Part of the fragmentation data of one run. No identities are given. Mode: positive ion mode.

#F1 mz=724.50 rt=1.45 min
[
712.6757 (26)
702.6456 (27)
432.6918 (30)
430.6955 (32)
402.8210 (30)
400.8285 (32)
392.7937 (32)
390.7987 (29)
382.7648 (30)
372.7414 (27)
280.0923 (28)
256.8206 (39)
254.8235 (27)
226.9521 (54)
218.9198 (26)
216.9223 (100)
203.0525 (100)
191.0402 (61)
]

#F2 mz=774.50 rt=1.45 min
[
772.6299 (37)
762.5985 (43)
724.4789 (38)
722.4815 (38)
666.5212 (46)
664.5272 (51)
608.5683 (41)
606.5677 (53)
604.5676 (39)
550.6060 (38)
548.6075 (49)
546.6121 (40)
488.6547 (41)
432.6924 (39)
430.6953 (49)
216.9217 (67)
203.0514 (100)
191.0393 (47)
]

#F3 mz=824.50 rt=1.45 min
[
820.5525 (48)
818.5368 (76)
816.5078 (51)
814.5203 (42)
812.5323 (42)
810.5282 (66)
806.4653 (64)
804.4913 (45)
802.4792 (85)
784.4381 (53)
782.4402 (62)
780.4512 (52)
760.6071 (45)
664.5267 (51)
226.9509 (44)
216.9216 (77)
203.0529 (100)
191.0407 (53)
]

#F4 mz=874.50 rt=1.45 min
[
810.5361 (45)
804.4969 (29)
802.4951 (36)
800.4675 (60)
798.4489 (47)
794.4570 (32)
792.4687 (30)
790.4717 (30)
784.4371 (38)
782.4438 (57)
780.4467 (54)
684.5852 (32)
674.5563 (31)
383.1148 (45)
226.9525 (32)
216.9226 (53)
203.0526 (100)
191.0398 (42)
]

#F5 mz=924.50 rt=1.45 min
[
918.5959 (65)
916.5920 (65)
908.5901 (70)
906.5765 (64)
810.5242 (70)
804.4637 (66)
800.4860 (74)
798.4340 (100)
796.4195 (82)
794.4575 (78)
792.4725 (69)
790.4619 (65)
788.4619 (69)
786.4283 (65)
784.4382 (79)
782.4354 (82)
780.4418 (64)
203.0514 (93)
]

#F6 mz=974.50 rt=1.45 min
[
966.5438 (46)
958.5233 (48)
956.5287 (42)
956.3132 (45)
804.4765 (45)
798.4100 (54)
796.4316 (60)
794.4553 (61)
792.4669 (53)
790.4660 (43)
788.4567 (50)
786.4290 (53)
784.4370 (67)
782.4427 (100)
780.4449 (76)
778.4510 (44)
383.1151 (46)
203.0527 (79)
]

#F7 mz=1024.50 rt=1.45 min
[
1016.4823 (68)
1014.4879 (83)
1012.4929 (50)
1010.4348 (51)
1008.4539 (44)
1006.4561 (69)
1002.4550 (61)
798.4325 (53)
796.4288 (66)
792.4736 (44)
788.4462 (46)
786.4465 (58)
784.4447 (85)
782.4479 (100)
780.4456 (88)
778.4519 (44)
383.1146 (41)
203.0532 (85)
]

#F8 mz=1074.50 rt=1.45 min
[
1072.4263 (72)
1070.4274 (65)
1068.4161 (86)
1066.4091 (57)
1064.4198 (100)
1062.4183 (86)
1056.3774 (79)
1052.3851 (66)
892.5467 (54)
812.5169 (62)
810.5230 (53)
804.4948 (56)
802.4960 (55)
798.4666 (65)
784.4426 (72)
782.4475 (81)
780.4483 (69)
203.0520 (80)
]

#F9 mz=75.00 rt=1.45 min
[
61.0395 (39)
60.0630 (15)
59.0604 (100)
58.0656 (14)
]

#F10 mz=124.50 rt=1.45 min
[
119.0880 (13)
118.0847 (100)
105.1084 (5)
104.1054 (42)
96.0770 (4)
90.9750 (5)
84.0790 (9)
84.0433 (21)
83.0592 (6)
83.0205 (10)
82.9439 (7)
80.9466 (26)
64.0152 (5)
61.0382 (10)
60.0798 (37)
59.0713 (50)
58.0640 (97)
56.0488 (8)
]

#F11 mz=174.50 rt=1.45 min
[
163.1140 (15)
162.1107 (100)
143.1168 (23)
130.0868 (24)
118.0851 (92)
116.0694 (9)
110.0702 (10)
103.0371 (27)
102.0895 (15)
90.9748 (15)
85.0271 (28)
84.0797 (34)
82.9434 (14)
80.9467 (43)
70.0648 (41)
60.0800 (21)
59.0671 (16)
58.0657 (13)
]

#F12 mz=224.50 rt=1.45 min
[
219.0861 (4)
219.0288 (5)
214.0074 (5)
210.1230 (4)
205.1609 (4)
205.0666 (31)
204.0577 (34)
203.0533 (100)
191.0417 (17)
164.0289 (5)
158.9646 (9)
104.9929 (11)
96.9225 (8)
90.9771 (25)
82.9452 (24)
80.9476 (51)
]

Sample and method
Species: Homo sapiens
Mass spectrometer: TripleTOF 5600+
Method: SWATH positive mode
Material: serum
Clinical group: NASH with hepatocellular carcinoma
Data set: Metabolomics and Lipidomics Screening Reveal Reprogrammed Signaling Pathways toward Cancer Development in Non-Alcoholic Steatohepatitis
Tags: NASH, HCC, Cancer, Metabolomics
